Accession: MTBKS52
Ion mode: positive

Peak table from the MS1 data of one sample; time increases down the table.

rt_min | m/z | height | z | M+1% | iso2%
5.78 | 330.061 | 1.8e1 | - | - | -
5.79 | 451.230 | 2.5e1 | - | - | -
5.79 | 635.236 | 1.8e1 | - | - | -
5.80 | 659.120 | 1.6e1 | - | - | -
5.80 | 100.513 | 1.2e1 | - | - | -
5.81 | 186.959 | 3.3e1 | - | - | -
5.81 | 115.970 | 2.2e1 | - | - | -
5.81 | 169.981 | 1.1e1 | - | - | -
5.82 | 145.937 | 1.3e1 | - | - | -
5.83 | 754.184 | 2.2e1 | - | - | -
5.83 | 559.130 | 1.8e1 | - | - | -
5.83 | 111.984 | 1.6e1 | - | - | -
5.83 | 720.175 | 1.1e1 | - | - | -
5.84 | 141.961 | 4.3e1 | - | - | -
5.84 | 219.098 | 2.0e1 | - | - | -
5.85 | 113.968 | 6.4e1 | - | - | -
5.85 | 165.025 | 1.5e1 | - | - | -
5.85 | 351.059 | 1.3e1 | - | - | -
5.89 | 237.954 | 4.6e1 | - | - | -
5.89 | 121.034 | 3.4e1 | - | - | -
5.89 | 171.150 | 1.5e1 | - | - | -
5.90 | 233.976 | 2.7e1 | - | - | -
5.90 | 232.973 | 1.1e1 | - | - | -
5.90 | 743.144 | 1.0e1 | - | - | -
5.93 | 112.021 | 2.5e1 | - | - | -
5.93 | 139.989 | 1.2e1 | - | - | -
5.94 | 527.123 | 2.1e1 | - | - | -
5.94 | 115.970 | 1.5e1 | - | - | -
5.94 | 100.514 | 1.2e1 | - | - | -
5.99 | 130.007 | 1.7e1 | - | - | -
6.00 | 186.956 | 4.0e1 | - | - | -
6.02 | 128.954 | 4.5e1 | - | - | -
6.02 | 100.516 | 1.3e1 | - | - | -
6.04 | 469.093 | 3.5e1 | - | - | -
6.05 | 775.166 | 3.6e1 | - | - | -
6.05 | 115.968 | 1.3e1 | - | - | -
6.05 | 156.973 | 1.2e1 | - | - | -
6.05 | 171.986 | 1.2e1 | - | - | -
6.06 | 130.972 | 5.8e1 | - | - | -
6.06 | 112.962 | 1.8e1 | - | - | -
6.06 | 114.975 | 1.3e1 | - | - | -
6.07 | 661.151 | 1.1e1 | - | - | -
6.07 | 184.973 | 1.0e1 | - | - | -
6.08 | 111.989 | 1.8e1 | - | - | -
6.08 | 143.042 | 1.0e1 | - | - | -
6.09 | 527.124 | 2.4e1 | 1 | 54 | -
6.11 | 671.142 | 4.2e1 | 1 | 45 | -
6.11 | 630.099 | 2.0e1 | - | - | -
6.12 | 829.222 | 1.1e1 | - | - | -
6.13 | 141.966 | 3.1e1 | - | - | -
6.13 | 691.173 | 2.4e1 | - | - | -
6.14 | 186.957 | 4.0e1 | - | - | -
6.15 | 158.001 | 3.5e1 | - | - | -
6.15 | 479.102 | 1.0e1 | - | - | -
6.16 | 211.129 | 1.1e1 | - | - | -
6.18 | 130.011 | 1.6e1 | - | - | -
6.18 | 115.969 | 1.5e1 | - | - | -
6.21 | 110.023 | 2.0e1 | - | - | -
6.21 | 102.018 | 1.7e1 | - | - | -
6.22 | 159.965 | 1.7e1 | - | - | -
6.23 | 558.144 | 2.0e1 | - | - | -
6.23 | 824.271 | 1.2e1 | - | - | -
6.24 | 557.132 | 6.1e1 | - | - | -
6.24 | 112.020 | 2.6e1 | - | - | -
6.25 | 141.963 | 4.0e1 | - | - | -
6.26 | 130.970 | 6.0e1 | - | - | -
6.26 | 115.973 | 1.5e1 | - | - | -
6.26 | 143.044 | 1.4e1 | - | - | -
6.27 | 711.136 | 1.2e1 | - | - | -
6.27 | 139.996 | 1.0e1 | - | - | -
6.29 | 690.156 | 3.3e1 | - | - | -
6.30 | 430.108 | 6.6e1 | - | - | -
6.30 | 113.970 | 5.5e1 | - | - | -
6.30 | 431.110 | 3.6e1 | - | - | -
6.31 | 283.232 | 2.2e1 | - | - | -
6.32 | 179.142 | 5.1e1 | - | - | -
6.33 | 161.135 | 3.0e1 | - | - | -
6.33 | 415.124 | 1.1e1 | - | - | -
6.33 | 399.181 | 3.8e1 | - | - | -
6.34 | 154.991 | 2.1e1 | - | - | -
6.36 | 159.973 | 1.1e1 | - | - | -
6.37 | 115.969 | 1.6e1 | - | - | -
6.38 | 128.956 | 5.7e1 | - | - | -
6.38 | 778.171 | 3.3e1 | - | - | -
6.38 | 560.141 | 1.1e1 | - | - | -
6.38 | 824.233 | 5.4e1 | 1 | 54 | -
6.38 | 186.954 | 3.4e1 | - | - | -
6.38 | 479.124 | 1.3e1 | - | - | -
6.38 | 112.959 | 1.2e1 | - | - | -
6.39 | 186.960 | 3.3e1 | - | - | -
6.39 | 1579.298 | 2.8e1 | - | - | -
6.39 | 1580.344 | 2.3e1 | - | - | -
6.39 | 115.970 | 1.4e1 | - | - | -
6.40 | 547.259 | 5.9e1 | - | - | -
6.40 | 556.117 | 3.5e1 | - | - | -
6.41 | 600.299 | 3.1e1 | - | - | -
6.41 | 817.144 | 2.9e1 | - | - | -
6.42 | 803.146 | 3.1e1 | - | - | -
6.42 | 605.250 | 1.7e1 | - | - | -
6.42 | 143.964 | 1.3e1 | - | - | -
